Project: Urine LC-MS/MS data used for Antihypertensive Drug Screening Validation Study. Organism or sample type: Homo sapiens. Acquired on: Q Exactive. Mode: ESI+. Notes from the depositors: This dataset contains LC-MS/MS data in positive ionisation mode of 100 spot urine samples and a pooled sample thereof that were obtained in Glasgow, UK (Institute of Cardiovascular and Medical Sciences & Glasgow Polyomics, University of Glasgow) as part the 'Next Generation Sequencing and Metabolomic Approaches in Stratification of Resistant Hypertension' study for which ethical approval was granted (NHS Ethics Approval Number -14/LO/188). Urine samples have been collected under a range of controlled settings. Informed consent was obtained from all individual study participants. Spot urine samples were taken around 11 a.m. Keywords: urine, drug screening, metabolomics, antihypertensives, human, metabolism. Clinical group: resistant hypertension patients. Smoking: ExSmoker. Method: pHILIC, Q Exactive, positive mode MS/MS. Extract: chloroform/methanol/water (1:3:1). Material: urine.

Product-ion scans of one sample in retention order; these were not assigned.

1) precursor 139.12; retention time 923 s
139.123, 0.293
94.929, 0.428
56.965, 1.000

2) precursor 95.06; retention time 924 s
95.060, 0.849
68.050, 0.064
54.034, 0.416
53.998, 1.000

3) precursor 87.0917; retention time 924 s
87.092, 0.151
70.065, 1.000
58.066, 0.067
53.039, 0.103

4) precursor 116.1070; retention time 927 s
116.107, 1.000
59.073, 0.190
58.066, 0.412

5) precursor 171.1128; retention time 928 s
171.113, 1.000
125.108, 0.890
111.092, 0.147
108.080, 0.129
89.071, 0.115
84.081, 0.111
72.044, 0.234
70.065, 0.038
57.058, 0.114
55.055, 0.050

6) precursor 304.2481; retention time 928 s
199.168, 0.139
111.116, 1.000
69.070, 0.700
55.055, 0.104
53.003, 0.044

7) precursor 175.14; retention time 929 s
116.071, 0.419
70.065, 1.000
60.081, 0.197

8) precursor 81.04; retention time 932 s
54.034, 1.000
53.998, 0.166
53.915, 0.053

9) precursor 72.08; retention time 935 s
72.081, 1.000
57.058, 0.171
55.055, 0.283

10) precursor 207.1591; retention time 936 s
143.031, 0.077
138.106, 0.084
133.086, 0.116
127.172, 0.069
126.969, 0.075
107.070, 0.089
101.096, 0.252
89.059, 1.000
57.070, 0.286
55.055, 0.085

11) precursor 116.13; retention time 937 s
84.081, 0.040
59.073, 0.501
58.066, 1.000

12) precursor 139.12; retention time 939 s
139.123, 0.271
111.092, 0.057
94.929, 0.385
56.965, 1.000

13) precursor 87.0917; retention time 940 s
87.092, 0.139
70.065, 1.000
58.065, 0.057
53.039, 0.130

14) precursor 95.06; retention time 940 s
95.060, 0.607
68.050, 0.081
54.034, 0.445
53.998, 1.000

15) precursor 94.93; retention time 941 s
94.929, 1.000
68.050, 0.046
54.034, 0.195
53.998, 0.507

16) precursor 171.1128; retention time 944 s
171.113, 0.933
125.107, 1.000
111.092, 0.202
108.081, 0.132
89.071, 0.109
84.081, 0.063
83.085, 0.052
72.044, 0.249
57.058, 0.111
55.055, 0.105

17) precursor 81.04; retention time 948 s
54.034, 1.000
53.998, 0.287

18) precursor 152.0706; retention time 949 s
152.071, 0.582
111.044, 0.165
110.060, 1.000
92.050, 0.045
69.070, 0.077
65.039, 0.225

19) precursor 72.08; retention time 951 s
72.081, 1.000
57.058, 0.132
56.050, 0.016
55.055, 0.261

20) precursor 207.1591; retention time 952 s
186.869, 0.060
165.115, 0.077
151.096, 0.081
133.086, 0.097
124.088, 0.060
101.096, 0.066
89.060, 1.000
83.086, 0.055
75.081, 0.048
73.985, 0.042
73.957, 0.043
73.065, 0.048
57.070, 0.338
55.055, 0.106

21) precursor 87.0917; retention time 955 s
87.092, 0.149
70.065, 1.000
58.066, 0.049
53.039, 0.131

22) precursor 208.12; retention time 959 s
190.108, 1.000
172.096, 0.112
89.962, 0.043
72.062, 0.042
58.065, 0.273

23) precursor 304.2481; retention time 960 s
199.168, 0.153
111.117, 1.000
69.070, 0.800
55.055, 0.115
53.003, 0.076

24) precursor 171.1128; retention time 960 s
171.113, 0.785
125.108, 1.000
111.092, 0.187
108.080, 0.113
89.071, 0.173
84.081, 0.104
83.085, 0.041
72.044, 0.313
55.055, 0.100

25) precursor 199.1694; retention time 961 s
111.116, 0.663
69.070, 1.000
55.055, 0.156
53.002, 0.102

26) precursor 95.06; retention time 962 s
95.060, 0.675
68.050, 0.064
54.034, 0.396
53.998, 1.000

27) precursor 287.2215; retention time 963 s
219.988, 0.041
111.116, 1.000
107.987, 0.042
69.070, 0.870
55.055, 0.196
53.002, 0.048

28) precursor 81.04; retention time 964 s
64.999, 0.059
54.034, 1.000
53.998, 0.325

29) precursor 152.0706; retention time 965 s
152.071, 0.614
111.044, 0.171
110.060, 1.000
92.050, 0.078
69.070, 0.053
65.039, 0.202

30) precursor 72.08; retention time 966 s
72.081, 1.000
57.058, 0.160
56.050, 0.034
55.055, 0.256
53.039, 0.012

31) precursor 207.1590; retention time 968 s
151.098, 0.109
133.086, 0.102
101.096, 0.124
94.870, 0.051
89.059, 1.000
73.995, 0.065
57.070, 0.391
55.055, 0.118

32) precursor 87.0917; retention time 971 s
87.092, 0.152
70.065, 1.000
58.066, 0.064
53.039, 0.112

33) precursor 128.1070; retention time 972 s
128.107, 1.000
86.096, 0.124
86.060, 0.146
72.081, 0.112
69.070, 0.104
57.034, 0.059
55.055, 0.103
50.906, 0.053

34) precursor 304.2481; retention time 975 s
199.169, 0.122
111.116, 1.000
69.070, 0.822
55.055, 0.133
53.003, 0.073

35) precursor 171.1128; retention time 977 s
171.113, 0.843
154.087, 0.042
125.108, 1.000
111.092, 0.169
108.080, 0.049
89.071, 0.112
84.081, 0.157
72.044, 0.184
57.058, 0.052
55.055, 0.089

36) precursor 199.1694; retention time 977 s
111.116, 0.732
69.070, 1.000
55.055, 0.138
53.002, 0.093

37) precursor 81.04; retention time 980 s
54.034, 1.000
53.998, 0.285

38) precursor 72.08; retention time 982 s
72.081, 1.000
57.058, 0.175
56.050, 0.039
55.055, 0.317

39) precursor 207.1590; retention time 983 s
165.113, 0.083
151.096, 0.070
143.031, 0.082
133.086, 0.110
124.088, 0.068
101.096, 0.120
89.060, 1.000
83.086, 0.052
76.036, 0.053
57.070, 0.302
55.055, 0.056

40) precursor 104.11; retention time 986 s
104.107, 1.000
62.060, 0.054
60.081, 0.355
58.066, 0.326

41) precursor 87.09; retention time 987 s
87.092, 0.130
70.065, 1.000
58.066, 0.068
53.039, 0.124

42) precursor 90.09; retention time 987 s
90.091, 0.493
72.081, 1.000
70.065, 0.113

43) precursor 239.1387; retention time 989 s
239.138, 0.107
230.997, 0.049
194.085, 0.055
193.132, 0.071
186.038, 0.046
130.086, 0.344
119.929, 0.047
110.060, 0.562
105.033, 0.045
84.081, 1.000
67.054, 0.042
56.050, 0.049

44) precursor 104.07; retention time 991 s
86.060, 0.064
62.982, 0.042
60.081, 1.000
58.066, 0.476

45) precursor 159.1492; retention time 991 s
159.150, 0.466
142.123, 0.219
100.075, 0.689
86.097, 0.653
83.049, 1.000
72.081, 0.078
72.044, 0.062
69.070, 0.079
60.081, 0.146
57.034, 0.047
55.055, 0.248

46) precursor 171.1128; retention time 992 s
171.113, 0.954
125.108, 1.000
111.092, 0.216
108.080, 0.097
89.071, 0.121
84.081, 0.043
72.044, 0.235
57.057, 0.098
55.055, 0.109

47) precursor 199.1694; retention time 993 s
111.116, 0.606
69.070, 1.000
55.055, 0.130
53.003, 0.090

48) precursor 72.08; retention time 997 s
72.081, 1.000
57.058, 0.142
56.050, 0.013
55.055, 0.262

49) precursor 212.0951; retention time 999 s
212.096, 1.000
168.068, 0.038
123.011, 0.132
90.091, 0.075
88.075, 0.029
72.081, 0.117
59.049, 0.021
58.065, 0.137
53.002, 0.020

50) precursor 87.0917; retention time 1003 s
87.092, 0.158
70.065, 1.000
58.066, 0.068
53.039, 0.129

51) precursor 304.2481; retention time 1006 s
199.168, 0.114
111.116, 1.000
69.070, 0.740
55.054, 0.105
53.003, 0.051

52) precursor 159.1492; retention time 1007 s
159.150, 0.422
142.123, 0.085
100.075, 0.689
86.097, 0.281
83.049, 1.000
72.081, 0.087
72.044, 0.072
60.081, 0.161
55.055, 0.236

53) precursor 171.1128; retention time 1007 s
171.113, 0.869
125.108, 1.000
111.092, 0.177
108.080, 0.155
89.071, 0.139
84.081, 0.099
72.044, 0.275
57.058, 0.054
55.055, 0.097

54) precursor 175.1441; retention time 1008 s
175.145, 0.348
130.087, 0.350
116.071, 0.376
84.081, 0.885
70.065, 1.000
60.081, 0.128
60.012, 0.046

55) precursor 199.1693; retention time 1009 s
111.116, 0.696
69.070, 1.000
55.054, 0.156
53.002, 0.094

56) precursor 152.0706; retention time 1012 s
152.071, 0.596
111.044, 0.151
110.060, 1.000
92.050, 0.053
69.070, 0.067
65.039, 0.169

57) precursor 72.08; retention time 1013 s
72.081, 1.000
57.058, 0.156
56.050, 0.028
55.055, 0.267

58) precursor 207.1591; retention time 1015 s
157.993, 0.065
133.086, 0.082
125.906, 0.052
101.096, 0.234
89.060, 1.000
57.070, 0.299
55.055, 0.195

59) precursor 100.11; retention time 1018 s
100.112, 1.000
83.086, 0.077
72.081, 0.230
55.055, 0.416
53.084, 0.031

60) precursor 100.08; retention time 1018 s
83.086, 0.311
82.065, 0.194
72.080, 0.783
55.054, 1.000

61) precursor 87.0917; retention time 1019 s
87.092, 0.152
70.065, 1.000
58.066, 0.084
53.039, 0.125

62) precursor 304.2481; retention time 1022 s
199.169, 0.130
111.116, 1.000
69.070, 0.717
55.054, 0.112
53.003, 0.055

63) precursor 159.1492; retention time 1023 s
159.150, 0.329
100.075, 0.737
86.097, 0.152
86.084, 0.043
83.049, 1.000
72.081, 0.130
72.044, 0.097
60.081, 0.190
55.055, 0.301
